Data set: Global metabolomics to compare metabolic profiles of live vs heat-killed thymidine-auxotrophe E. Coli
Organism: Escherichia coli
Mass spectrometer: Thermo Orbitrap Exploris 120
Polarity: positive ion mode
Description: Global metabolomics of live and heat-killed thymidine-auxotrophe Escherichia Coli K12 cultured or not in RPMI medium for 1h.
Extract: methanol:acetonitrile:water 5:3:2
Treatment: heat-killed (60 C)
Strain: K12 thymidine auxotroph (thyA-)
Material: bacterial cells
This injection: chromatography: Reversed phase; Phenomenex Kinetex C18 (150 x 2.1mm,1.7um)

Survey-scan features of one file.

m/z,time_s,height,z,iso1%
780.594,222,2.2e5,1,69
783.604,222,2.1e5,-,-
727.600,222,1.5e5,-,-
754.599,222,1.4e5,-,-
852.595,222,1.4e5,-,-
412.853,222,1.3e5,-,-
478.844,222,1.3e5,-,-
850.588,222,1.1e5,-,-
202.159,222,8.8e4,-,-
724.590,222,8.8e4,-,-
752.592,222,8.7e4,-,-
753.595,222,8.0e4,-,-
455.218,222,8.0e4,-,-
848.582,222,7.8e4,-,-
105.954,222,7.2e4,-,-
471.105,222,7.2e4,-,-
854.601,222,7.1e4,-,-
274.881,222,6.8e4,-,-
190.159,222,6.8e4,-,-
750.585,222,6.4e4,-,-
920.582,222,6.4e4,-,-
830.490,222,5.9e4,-,-
776.581,222,5.7e4,-,-
257.168,222,5.7e4,-,-
214.141,222,5.6e4,-,-
378.900,222,5.5e4,-,-
310.913,222,5.1e4,-,-
767.539,222,4.8e4,-,-
777.584,222,4.6e4,-,-
706.530,222,4.6e4,-,-
766.659,222,4.3e4,-,-
310.835,222,4.0e4,-,-
748.487,222,3.9e4,-,-
916.569,222,3.9e4,-,-
84.514,222,3.5e4,-,-
760.619,222,8.3e5,1,52
413.266,222,5.3e5,1,28
784.608,222,4.2e5,1,30
759.616,222,3.5e5,-,-
731.614,222,2.2e5,-,-
755.602,222,1.2e5,-,-
778.587,222,9.3e4,-,-
779.591,222,8.6e4,-,-
158.096,222,8.3e4,-,-
751.589,222,6.8e4,-,-
135.067,222,6.1e4,-,-
192.138,222,5.6e4,-,-
82.183,222,5.3e4,-,-
749.582,222,4.8e4,-,-
519.270,222,4.5e4,-,-
385.178,222,3.7e4,-,-
178.123,222,3.7e4,-,-
118.086,222,6.4e5,-,-
140.068,222,5.5e5,-,-
758.612,222,4.4e5,-,-
733.620,222,3.3e5,-,-
391.284,222,2.9e5,1,27
756.606,222,2.3e5,-,-
129.066,222,2.0e5,-,-
138.103,222,1.8e5,-,-
131.082,222,1.3e5,-,-
232.897,222,6.5e4,-,-
720.456,222,6.2e4,-,-
79.838,222,6.0e4,-,-
425.136,222,5.5e4,-,-
842.565,222,5.4e4,-,-
788.518,222,5.3e4,-,-
748.579,222,4.5e4,-,-
505.254,222,4.4e4,-,-
101.071,223,7.0e5,-,-
734.624,223,6.1e5,-,-
126.103,223,5.4e5,-,-
140.082,223,4.2e5,-,-
128.118,223,4.1e5,-,-
101.035,223,3.5e5,-,-
744.554,223,3.3e5,-,-
676.491,223,2.9e5,1,41
87.092,223,2.8e5,-,-
728.604,223,1.9e5,-,-
115.050,223,1.6e5,-,-
82.294,223,1.4e5,-,-
103.087,223,1.1e5,-,-
82.071,223,1.1e5,-,-
714.506,223,1.1e5,1,45
115.087,223,1.1e5,-,-
335.869,223,9.4e4,-,-
76.039,223,9.4e4,-,-
413.885,223,9.2e4,-,-
140.118,223,8.0e4,-,-
481.873,223,5.5e4,-,-
81.848,223,5.5e4,-,-
720.576,223,4.9e4,-,-
127.087,223,4.6e4,-,-
664.492,223,4.2e4,-,-
732.617,223,3.4e5,-,-
397.324,223,3.0e5,-,-
730.610,223,2.1e5,-,-
230.248,223,1.4e5,-,-
249.915,223,1.4e5,-,-
345.898,223,1.2e5,-,-
